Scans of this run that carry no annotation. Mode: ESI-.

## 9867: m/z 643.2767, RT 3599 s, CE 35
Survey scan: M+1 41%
520.3429, 8 / 521.2886, 5 / 567.4025, 13 / 568.4695, 11 / 611.2968, 100 / 612.3371, 77

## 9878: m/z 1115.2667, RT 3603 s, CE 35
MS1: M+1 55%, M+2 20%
1027.2141, 100 / 1071.1365, 27

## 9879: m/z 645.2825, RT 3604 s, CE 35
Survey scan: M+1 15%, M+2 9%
521.3266, 6 / 522.3904, 5 / 568.4023, 10 / 569.3678, 14 / 612.3168, 86 / 613.3237, 100

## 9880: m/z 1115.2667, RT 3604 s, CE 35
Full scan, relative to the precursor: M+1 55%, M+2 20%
835.3578, 6 / 953.2351, 5 / 1027.2922, 45 / 1028.3486, 100 / 1071.7278, 34 / 1097.7434, 11

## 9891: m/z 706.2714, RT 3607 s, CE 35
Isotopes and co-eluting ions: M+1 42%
257.9055, 17 / 460.1057, 11 / 506.1570, 33 / 522.2697, 15 / 530.2742, 10 / 582.9539, 13 / 584.2510, 59 / 588.2231, 10 / 589.3182, 40 / 606.6290, 12 / 609.5228, 13 / 612.5726, 17 / 620.2414, 27 / 640.5634, 13 / 643.4869, 100 / 657.9199, 25 / 659.8865, 20 / 661.9466, 19 / 673.8376, 20 / 674.4988, 18 / 687.3067, 49 / 688.3930, 41

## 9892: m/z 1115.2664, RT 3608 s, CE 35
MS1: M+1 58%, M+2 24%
708.5952, 7 / 985.0710, 5 / 1027.3430, 100 / 1071.0410, 45 / 1082.6400, 5 / 1096.1995, 7

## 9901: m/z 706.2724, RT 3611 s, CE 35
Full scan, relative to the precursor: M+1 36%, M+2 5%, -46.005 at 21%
317.2373, 11 / 338.1503, 8 / 437.4893, 9 / 487.1461, 11 / 550.9319, 9 / 568.4447, 17 / 584.3939, 17 / 608.3705, 8 / 615.8564, 14 / 616.7239, 8 / 620.1710, 16 / 627.5934, 8 / 643.4738, 100 / 646.0029, 18 / 648.5500, 10 / 662.4536, 8 / 673.2064, 7 / 677.0167, 7 / 678.3583, 21 / 683.9962, 19 / 687.2377, 18 / 688.3402, 13

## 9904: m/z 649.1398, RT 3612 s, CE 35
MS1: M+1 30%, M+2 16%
527.3391, 15 / 604.6166, 6 / 605.3627, 100 / 614.5872, 4 / 616.4129, 12 / 630.2787, 8 / 631.4728, 8

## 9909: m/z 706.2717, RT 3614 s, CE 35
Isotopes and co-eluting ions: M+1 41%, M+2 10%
238.9560, 5 / 506.6835, 11 / 549.9102, 5 / 551.4795, 6 / 552.2184, 5 / 555.8541, 5 / 584.1608, 14 / 590.3843, 11 / 591.5429, 6 / 616.3032, 6 / 630.3030, 25 / 632.4346, 7 / 643.4354, 100 / 645.0051, 9 / 656.1702, 9 / 661.6235, 15 / 662.4653, 24 / 670.4114, 7 / 674.2982, 7 / 685.4192, 17 / 687.4254, 13 / 688.3179, 34

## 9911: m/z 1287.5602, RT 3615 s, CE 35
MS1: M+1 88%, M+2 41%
697.4492, 45 / 1159.6281, 98 / 1212.2031, 100

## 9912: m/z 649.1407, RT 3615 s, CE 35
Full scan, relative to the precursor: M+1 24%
526.5806, 8 / 527.2139, 12 / 605.1837, 100 / 616.4117, 19 / 630.3314, 6 / 631.1530, 4

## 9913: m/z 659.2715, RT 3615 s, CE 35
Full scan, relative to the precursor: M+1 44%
355.3201, 17 / 452.2728, 4 / 479.4831, 5 / 492.3498, 7 / 504.1703, 7 / 523.3046, 19 / 524.3204, 20 / 536.3151, 73 / 626.8246, 20 / 627.4443, 100 / 641.3324, 9

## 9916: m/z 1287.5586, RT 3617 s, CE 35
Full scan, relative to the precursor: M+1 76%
645.5422, 87 / 832.4688, 100 / 1031.5430, 56

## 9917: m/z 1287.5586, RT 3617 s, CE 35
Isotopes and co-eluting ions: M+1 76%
602.6744, 61 / 619.2847, 86 / 1063.2358, 100 / 1166.6876, 55 / 1238.4238, 61 / 1244.1021, 44

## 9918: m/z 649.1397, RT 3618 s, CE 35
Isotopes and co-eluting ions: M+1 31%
526.5944, 6 / 527.2829, 11 / 587.6910, 4 / 605.1671, 100 / 616.2934, 18 / 617.3382, 5 / 631.3065, 6

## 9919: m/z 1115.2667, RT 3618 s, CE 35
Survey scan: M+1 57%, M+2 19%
659.1439, 4 / 953.3577, 7 / 1027.3125, 100 / 1070.9644, 53

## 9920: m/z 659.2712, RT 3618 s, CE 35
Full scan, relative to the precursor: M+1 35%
355.3287, 33 / 492.2245, 9 / 523.4368, 22 / 524.3824, 15 / 536.1802, 26 / 583.3804, 13 / 587.6118, 4 / 609.3575, 6 / 615.4096, 6 / 617.2670, 6 / 627.3956, 100 / 641.3306, 20

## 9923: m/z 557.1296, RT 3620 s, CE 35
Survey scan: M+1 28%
471.1451, 4 / 513.1772, 100 / 535.2252, 5

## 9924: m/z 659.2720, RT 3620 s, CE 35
355.2573, 16 / 504.3085, 4 / 523.3245, 9 / 524.3229, 14 / 536.2511, 47 / 583.2065, 5 / 615.3587, 6 / 627.4047, 100 / 641.4167, 15

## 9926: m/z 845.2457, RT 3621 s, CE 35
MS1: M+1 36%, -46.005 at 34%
254.0338, 6 / 426.3983, 5 / 509.2784, 5 / 588.4364, 10 / 605.1580, 25 / 699.5533, 7 / 724.3395, 10 / 726.6194, 5 / 754.4550, 4 / 800.2316, 100 / 801.0637, 37 / 826.8901, 14

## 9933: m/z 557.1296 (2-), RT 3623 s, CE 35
513.2211, 100

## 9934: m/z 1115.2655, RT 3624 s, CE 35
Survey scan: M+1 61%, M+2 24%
381.3264, 9 / 471.4220, 6 / 514.5077, 7 / 659.2682, 17 / 703.0497, 19 / 703.9455, 11 / 873.7369, 6 / 887.1752, 7 / 985.2749, 8 / 1009.0560, 12 / 1027.2048, 100 / 1028.3185, 88 / 1029.3154, 8 / 1053.6218, 5 / 1054.5858, 18 / 1071.1736, 90 / 1072.2207, 64 / 1084.3080, 4

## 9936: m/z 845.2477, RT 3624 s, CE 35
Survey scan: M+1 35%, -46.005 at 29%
383.3048, 10 / 439.1053, 8 / 466.9611, 10 / 470.2494, 11 / 551.0146, 9 / 587.2427, 12 / 588.4885, 10 / 595.6849, 13 / 602.7237, 9 / 643.3047, 10 / 663.1225, 11 / 679.1863, 8 / 703.4163, 10 / 723.3552, 11 / 779.7383, 10 / 784.5285, 9 / 785.6979, 19 / 800.4340, 100 / 801.4701, 61 / 813.4402, 33 / 826.4898, 18 / 827.5064, 8

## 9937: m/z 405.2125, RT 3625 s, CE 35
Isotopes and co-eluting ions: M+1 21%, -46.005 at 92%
203.1031, 6 / 230.1179, 10 / 305.1531, 19 / 307.3046, 10 / 311.3284, 4 / 327.1359, 6 / 341.3458, 30 / 359.2623, 100 / 361.2466, 11 / 369.2181, 12 / 371.0348, 5 / 378.2445, 5 / 385.3434, 8 / 386.6804, 5 / 387.3499, 13

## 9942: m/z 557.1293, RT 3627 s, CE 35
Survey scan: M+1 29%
513.1936, 100

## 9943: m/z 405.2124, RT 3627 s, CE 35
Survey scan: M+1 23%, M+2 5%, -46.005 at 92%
205.2491, 19 / 229.1354, 6 / 248.9400, 13 / 253.0468, 8 / 281.2559, 6 / 289.1342, 13 / 301.0360, 6 / 307.1837, 13 / 310.3735, 5 / 341.1831, 40 / 355.3468, 5 / 358.7302, 35 / 359.3698, 100 / 361.2275, 45 / 384.9923, 4 / 386.4605, 12 / 387.3132, 44

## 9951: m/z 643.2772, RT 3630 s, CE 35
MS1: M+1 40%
520.3233, 6 / 567.3524, 16 / 611.3089, 100

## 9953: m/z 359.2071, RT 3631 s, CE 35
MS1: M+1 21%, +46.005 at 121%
241.2332, 8 / 258.0840, 6 / 297.2253, 23 / 299.2866, 15 / 305.1419, 5 / 313.0203, 23 / 315.1547, 31 / 316.3665, 6 / 326.2245, 80 / 327.2834, 28 / 331.0567, 6 / 340.3536, 7 / 341.3213, 100 / 343.1970, 16 / 345.2838, 4

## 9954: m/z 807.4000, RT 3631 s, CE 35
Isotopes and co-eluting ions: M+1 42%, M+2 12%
357.4340, 12 / 359.3044, 7 / 470.6626, 9 / 514.5900, 5 / 563.1909, 33 / 612.2596, 11 / 614.6776, 10 / 645.6953, 7 / 657.3813, 6 / 658.4594, 19 / 671.4260, 6 / 718.4663, 12 / 721.3839, 21 / 727.6218, 6 / 745.7254, 5 / 761.6628, 8 / 763.3416, 100 / 770.5744, 17 / 771.3039, 17 / 776.5336, 8 / 777.4758, 7 / 789.5444, 29

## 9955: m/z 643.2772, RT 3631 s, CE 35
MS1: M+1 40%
520.3033, 6 / 521.3348, 6 / 567.3093, 9 / 568.4321, 15 / 611.2711, 77 / 612.4053, 100

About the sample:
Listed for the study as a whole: Petroselinum crispum, blank sample
Mass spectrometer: LTQ-FT (Thermo Fisher Scientific)
This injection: organism: Petroselinum crispum; treatment: cultivation shelf grown; tissue: shoot
Project: LC-MS analysis of parsley
